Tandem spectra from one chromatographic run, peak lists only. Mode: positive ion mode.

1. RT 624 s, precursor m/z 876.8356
mz,intensity
575.504,501
576.507,999
577.509,983
578.521,80
579.526,80
602.524,65
603.534,303
604.539,704
605.541,776
859.767,198
873.977,49

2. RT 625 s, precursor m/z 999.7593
mz,intensity
116.969,42
195.036,999
603.540,64
649.513,43
654.544,40
939.754,40
999.757,815

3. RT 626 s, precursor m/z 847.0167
mz,intensity
523.473,148
547.471,591
549.488,179
573.491,281
575.503,654
577.519,999
579.542,50
601.516,76
603.541,82
788.604,46
829.733,89

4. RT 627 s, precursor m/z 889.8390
mz,intensity
59.063,318
563.503,67
564.508,145
565.513,126
566.515,88
575.503,79
576.508,124
578.523,73
579.526,90
580.531,79
589.520,532
590.524,999
591.535,131
592.539,249
601.519,102
602.524,239
603.536,194
604.539,381
615.526,49
616.533,47
617.549,88
618.553,168
630.555,58
871.865,78
872.778,184
879.748,42

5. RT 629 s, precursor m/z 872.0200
mz,intensity
184.073,82
247.242,64
250.253,76
265.259,138
313.272,60
339.290,94
535.481,104
549.491,246
561.477,56
561.496,55
563.501,801
565.513,61
572.576,412
575.505,562
577.518,661
589.518,999
591.532,625
598.592,108
600.615,162
601.511,50
601.622,44
603.533,912
617.557,257
853.758,60
854.844,128
862.825,55

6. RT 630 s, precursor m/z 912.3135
mz,intensity
275.239,53
289.253,51
325.275,45
339.290,173
549.489,69
563.503,63
575.504,130
577.519,130
589.519,805
591.535,154
601.516,125
603.534,999
607.855,59
608.863,71
609.868,65
610.877,45
613.520,737
615.536,86
625.520,66
627.536,256
629.548,59
639.536,81
641.552,124
877.764,64
894.864,51
895.776,356
912.315,267

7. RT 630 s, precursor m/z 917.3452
mz,intensity
611.878,56
612.886,707
613.893,404
614.895,34
917.348,999

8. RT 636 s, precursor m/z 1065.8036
mz,intensity
116.967,94
184.072,89
195.035,871
851.765,47
871.689,71
877.821,206
907.772,89
1065.802,999

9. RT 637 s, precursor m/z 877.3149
mz,intensity
575.503,64
577.516,999
578.521,451
603.532,683
604.538,304
605.550,74

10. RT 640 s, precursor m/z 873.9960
mz,intensity
184.074,78
573.479,42
574.492,168
574.601,72
575.504,76
576.501,48
577.524,65
591.536,999
602.521,82
603.534,410
604.544,69
815.645,41
815.699,95
855.787,69
856.837,44

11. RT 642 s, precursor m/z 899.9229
mz,intensity
184.073,124
247.247,97
265.258,123
327.290,61
339.291,93
563.503,230
565.510,79
575.500,148
575.523,74
576.518,43
577.518,481
578.520,59
589.519,176
589.635,49
591.530,999
600.487,48
600.514,46
600.604,338
603.532,901
604.538,64
605.548,221
617.554,509
619.565,150
629.563,41
631.554,133
882.780,75
882.836,42
890.817,80

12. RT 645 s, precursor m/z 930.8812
mz,intensity
318.287,41
339.290,64
340.294,66
577.519,169
578.523,382
579.526,355
602.523,98
603.532,291
604.539,585
605.542,634
606.554,261
607.557,265
628.538,113
629.548,409
630.553,889
631.557,999
632.570,122
633.573,147
655.563,74
656.569,265
657.573,361
658.583,42
659.587,59
895.800,137
913.813,544
927.856,62

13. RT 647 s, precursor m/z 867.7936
mz,intensity
551.506,68
552.497,88
553.513,67
554.501,46
564.503,152
565.515,472
566.517,999
567.525,652
568.524,590
577.518,90
578.525,333
579.530,867
580.535,995
581.544,124
582.546,104
591.532,58
592.541,340
593.541,874
594.549,915
595.568,54
596.556,57
606.556,67
607.556,113
608.563,150

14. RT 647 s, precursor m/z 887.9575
mz,intensity
239.235,48
265.251,81
267.267,43
313.277,41
339.281,44
551.503,436
577.516,676
578.519,50
579.530,604
590.527,48
591.531,296
603.534,216
605.547,999
607.570,65
631.569,100
633.565,65
633.585,45
870.838,48
870.877,48
878.839,69

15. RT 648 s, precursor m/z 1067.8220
mz,intensity
116.968,40
195.036,999
909.781,165
985.821,86
1067.811,881

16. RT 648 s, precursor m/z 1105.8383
mz,intensity
116.968,49
195.036,922
910.788,82
910.820,47
911.791,327
1105.836,999

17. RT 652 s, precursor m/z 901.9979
mz,intensity
184.075,66
289.244,50
576.501,70
576.521,78
577.518,283
577.540,60
578.522,596
591.540,48
601.517,687
602.520,999
602.589,48
602.609,80
602.635,48
603.534,439
603.557,96
604.537,515
604.573,48
605.573,48
619.534,49
627.529,237
628.530,289
630.525,49
630.553,98
631.569,57
866.761,206
884.746,58
884.811,97
884.875,204

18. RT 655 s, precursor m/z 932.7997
mz,intensity
577.517,58
578.523,81
579.529,78
603.536,254
604.539,640
605.543,651
606.556,200
607.559,198
629.551,52
630.555,158
631.565,494
632.570,961
633.573,999
635.590,44
658.586,89
659.591,132
660.600,52
661.605,62
915.831,209
929.858,50

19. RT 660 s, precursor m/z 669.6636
mz,intensity
369.353,712
370.357,999

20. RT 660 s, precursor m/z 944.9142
mz,intensity
563.505,43
575.506,91
577.522,52
589.522,189
591.538,215
593.553,61
603.538,393
605.553,150
617.553,597
619.569,224
629.554,137
631.569,550
633.584,52
643.569,217
645.583,999
647.602,67
657.585,221
659.600,252
671.601,148
673.616,171
927.842,221
941.834,45

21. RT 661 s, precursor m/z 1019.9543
mz,intensity
369.352,423
737.703,50
937.829,137
1019.953,999

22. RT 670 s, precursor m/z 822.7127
mz,intensity
369.352,854
521.456,66
523.471,462
549.489,999
550.499,46
551.505,378
577.522,582
805.756,42

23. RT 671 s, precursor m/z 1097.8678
mz,intensity
116.969,46
195.036,847
1015.869,152
1097.865,999

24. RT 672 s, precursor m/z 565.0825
mz,intensity
195.036,252
310.996,53
329.008,145
371.054,999
565.085,72

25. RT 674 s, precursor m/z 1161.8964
mz,intensity
116.969,53
195.036,984
879.729,43
967.857,90
1161.897,999

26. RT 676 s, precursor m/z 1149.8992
mz,intensity
116.970,49
195.036,682
965.854,34
991.864,120
1042.840,56
1042.881,67
1042.911,84
1149.888,999

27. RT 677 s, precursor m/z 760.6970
mz,intensity
184.075,701
301.291,69
369.353,999
383.369,355
593.678,54
743.672,65
760.696,412

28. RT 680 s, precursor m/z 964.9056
mz,intensity
549.486,17
551.498,13
577.515,42
578.517,34
579.524,52
580.526,40
581.528,18
604.535,14
605.547,53
606.545,46
607.554,46
608.561,24
633.576,37
634.577,25
635.593,52
636.588,23
661.612,54
662.616,53
663.618,154
664.622,176
665.624,109
689.635,41
690.641,55
691.641,53
692.655,32
693.653,25
947.875,21
964.906,999

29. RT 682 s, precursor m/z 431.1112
mz,intensity
116.969,202
134.979,44
195.037,825
237.085,999
431.115,67

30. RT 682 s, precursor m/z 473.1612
mz,intensity
116.969,148
195.036,688
237.083,999
279.095,114
473.158,150

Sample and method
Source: Homo sapiens
Run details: strain: HepG2; material: cultured liver cells; method: positive mode QTOF
Project: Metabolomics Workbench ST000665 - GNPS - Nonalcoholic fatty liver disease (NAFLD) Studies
